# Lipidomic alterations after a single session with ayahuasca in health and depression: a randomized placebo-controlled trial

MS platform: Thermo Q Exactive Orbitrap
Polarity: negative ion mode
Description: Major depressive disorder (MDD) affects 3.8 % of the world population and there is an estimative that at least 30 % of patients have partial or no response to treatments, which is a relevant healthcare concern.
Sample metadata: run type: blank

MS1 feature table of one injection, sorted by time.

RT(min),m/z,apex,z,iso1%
5.04,183.0330,7.5e4,-,-
5.04,243.1602,6.9e4,-,-
5.05,271.2281,1.1e5,-,-
5.05,149.0094,9.5e4,-,-
5.05,255.1237,8.7e4,-,-
5.05,142.9098,8.6e4,-,-
5.05,146.9184,7.9e4,-,-
5.05,323.2204,7.3e4,-,-
5.05,428.9150,7.2e4,-,-
5.06,216.9881,1.3e5,-,-
5.06,189.0074,8.6e4,-,-
5.07,116.9209,8.5e4,-,-
5.07,391.3158,8.3e4,-,-
5.07,286.9509,7.6e4,-,-
5.07,389.0765,6.9e4,-,-
5.09,453.2888,1.1e5,-,-
5.09,163.0401,1.0e5,-,-
5.09,403.1969,8.4e4,-,-
5.10,141.0112,2.7e5,-,-
5.10,141.0626,1.2e5,-,-
5.10,140.9862,1.1e5,-,-
5.10,139.0231,8.1e4,-,-
5.10,396.1462,7.5e4,-,-
5.10,229.1080,7.0e4,-,-
5.11,146.9602,1.8e5,-,-
5.11,230.0281,9.9e4,-,-
5.11,231.9433,9.0e4,-,-
5.11,443.2428,7.0e4,-,-
5.12,147.9701,8.2e4,-,-
5.12,359.2077,7.0e4,-,-
5.13,842.5917,8.3e4,-,-
5.13,597.2174,7.7e4,-,-
5.13,451.8755,7.2e4,-,-
5.15,391.3059,8.3e4,-,-
5.15,256.9581,7.8e4,-,-
5.16,375.1847,3.2e5,-,-
5.16,407.2652,1.2e5,-,-
5.16,270.2522,1.2e5,-,-
5.16,508.3560,7.3e4,-,-
5.17,431.2284,9.5e4,-,-
5.17,316.9249,7.8e4,-,-
5.17,357.1919,7.6e4,-,-
5.17,189.9796,7.4e4,-,-
5.17,475.2545,6.8e4,-,-
5.18,259.1552,9.4e4,-,-
5.20,435.8606,7.3e4,-,-
5.21,217.0136,3.0e5,-,-
5.21,375.2751,1.7e5,-,-
5.21,217.0174,1.4e5,-,-
5.21,282.2521,1.2e5,-,-
5.21,259.1188,9.7e4,-,-
5.21,173.0454,9.3e4,-,-
5.21,323.2205,9.1e4,-,-
5.21,176.9810,8.4e4,-,-
5.21,301.0778,7.4e4,-,-
5.21,572.8047,7.2e4,-,-
5.21,459.2604,6.9e4,-,-
5.22,141.0224,2.9e5,-,-
5.22,140.9129,1.8e5,-,-
5.22,490.8730,7.6e4,-,-
5.23,140.9720,1.4e5,-,-
5.23,209.0043,8.4e4,-,-
5.23,341.1965,6.9e4,-,-
5.24,141.0112,2.6e5,-,-
5.24,221.1820,7.4e4,-,-
5.26,548.2581,1.3e5,-,-
5.26,168.0302,1.0e5,-,-
5.26,142.0121,8.9e4,-,-
5.26,343.0369,7.4e4,-,-
5.27,146.9185,8.1e4,-,-
5.28,146.9609,1.5e5,-,-
5.28,465.2796,1.1e5,-,-
5.28,275.0262,9.3e4,-,-
5.28,161.0455,9.1e4,-,-
5.28,146.9738,7.6e4,-,-
5.28,176.9809,7.5e4,-,-
5.28,512.8384,7.5e4,-,-
5.29,415.2339,8.8e4,-,-
5.29,448.8464,8.0e4,-,-
5.29,194.9399,7.4e4,-,-
5.31,194.9281,8.7e4,-,-
5.31,391.3155,8.5e4,-,-
5.32,253.1444,8.9e4,-,-
5.33,345.1917,7.3e4,-,-
5.34,382.0126,1.6e5,-,-
5.34,624.2362,1.1e5,-,-
5.34,290.9061,1.1e5,-,-
5.34,369.3011,8.4e4,-,-
5.34,157.0356,7.2e4,-,-
5.34,183.0331,7.1e4,-,-
5.35,424.8561,1.0e5,-,-
5.35,406.9359,9.6e4,-,-
5.35,297.2800,8.0e4,-,-
5.37,372.8654,8.9e4,-,-
5.37,517.0038,8.3e4,-,-
5.37,415.1970,6.8e4,-,-
5.38,413.2207,7.8e4,-,-
5.39,567.2246,1.4e5,-,-
5.39,216.9888,1.3e5,-,-
5.39,169.0170,9.2e4,-,-
5.40,361.1868,8.1e4,-,-
5.41,216.9920,3.7e5,-,-
5.41,541.3228,2.6e5,-,-
5.41,496.3130,1.9e5,1,50
5.41,515.2995,1.6e5,-,-
5.41,159.9756,1.1e5,-,-
5.41,227.1290,1.0e5,-,-
5.43,217.0138,3.5e5,-,-
5.43,467.2862,2.9e5,-,-
5.43,389.5008,2.2e5,-,-
5.43,619.3003,1.9e5,-,-
5.43,118.9182,1.8e5,-,-
5.43,442.9797,1.4e5,-,-
5.43,217.1079,1.2e5,-,-
5.43,381.3373,1.2e5,-,-
5.43,257.1032,1.1e5,-,-
5.43,221.9994,1.1e5,-,-
5.43,283.1916,1.0e5,-,-
5.43,259.1552,9.8e4,-,-
5.43,259.1188,9.3e4,-,-
5.43,313.2385,8.7e4,-,-
5.44,377.0580,4.1e5,-,-
5.44,326.1877,3.7e5,-,-
5.44,513.3024,3.2e5,-,-
5.44,471.2816,3.0e5,-,-
5.44,141.0234,3.0e5,-,-
5.44,445.2566,2.7e5,-,-
5.44,585.5093,2.6e5,-,-
5.44,538.3489,2.5e5,-,-
5.44,198.0481,1.9e5,-,-
5.44,337.2361,1.8e5,-,-
5.44,613.5408,1.7e5,-,-
5.44,510.3283,1.7e5,-,-
5.44,294.1795,1.4e5,-,-
5.44,343.1763,1.4e5,-,-
5.44,185.0278,1.1e5,-,-
5.44,285.2071,1.1e5,-,-
5.44,479.3231,1.0e5,-,-
5.44,418.9130,9.6e4,-,-
5.44,357.1920,9.6e4,-,-
5.44,281.9738,9.5e4,-,-
5.44,157.0356,9.3e4,-,-
5.44,522.2393,9.3e4,-,-
5.44,231.0873,9.2e4,-,-
5.44,561.2877,9.1e4,-,-
5.44,298.1563,9.0e4,-,-
5.44,255.1238,9.0e4,-,-
5.44,298.2468,8.9e4,-,-
5.45,207.0121,1.9e5,-,-
5.45,453.2889,1.7e5,-,-
5.45,139.0071,1.5e5,-,-
5.45,243.1601,1.3e5,-,-
5.45,616.3256,1.2e5,-,-
5.45,271.1189,1.1e5,-,-
5.45,201.0305,1.0e5,-,-
5.45,118.0411,1.0e5,-,-
5.45,141.1698,1.0e5,-,-
5.45,490.8729,9.1e4,-,-
5.45,213.0769,8.7e4,-,-
5.45,253.1441,8.5e4,-,-
5.45,249.1496,8.2e4,-,-
5.45,116.9209,8.1e4,-,-
5.45,245.1029,7.9e4,-,-
5.45,428.9146,7.7e4,-,-
5.45,189.9796,7.4e4,-,-
5.46,389.4927,3.4e5,-,-
5.46,217.0126,3.0e5,-,-
5.46,389.0818,2.9e5,-,-
5.46,265.1480,2.9e5,-,-
5.46,531.2842,2.1e5,-,-
5.46,282.9713,2.0e5,-,-
5.46,213.0256,1.8e5,-,-
5.46,217.0876,1.7e5,-,-
5.46,373.1868,1.5e5,-,-
5.46,372.2752,1.3e5,-,-
5.46,430.9912,1.3e5,-,-
5.46,329.1607,1.2e5,-,-
5.46,378.9852,1.2e5,-,-
5.46,173.0454,1.0e5,-,-
5.46,129.0194,9.4e4,-,-
5.46,539.3450,9.2e4,-,-
5.46,202.9969,8.7e4,-,-
5.48,280.9740,4.5e5,-,-
5.48,490.2502,3.5e5,-,-
5.48,520.2813,3.1e5,1,27
5.48,392.2654,2.6e5,-,-
5.48,116.9285,2.1e5,-,-
5.48,381.0330,1.9e5,-,-
5.48,257.1396,1.6e5,-,-
5.48,327.1807,1.4e5,-,-
5.48,339.2903,1.3e5,-,-
5.48,382.0293,1.2e5,-,-
5.48,287.0443,1.1e5,-,-
5.48,156.9808,1.0e5,-,-
5.48,323.2203,9.5e4,-,-
5.48,299.1865,9.5e4,-,-
5.48,425.0534,9.2e4,-,-
5.48,187.1340,8.7e4,-,-
5.49,141.0111,2.8e5,-,-
5.49,470.2605,1.7e5,-,-
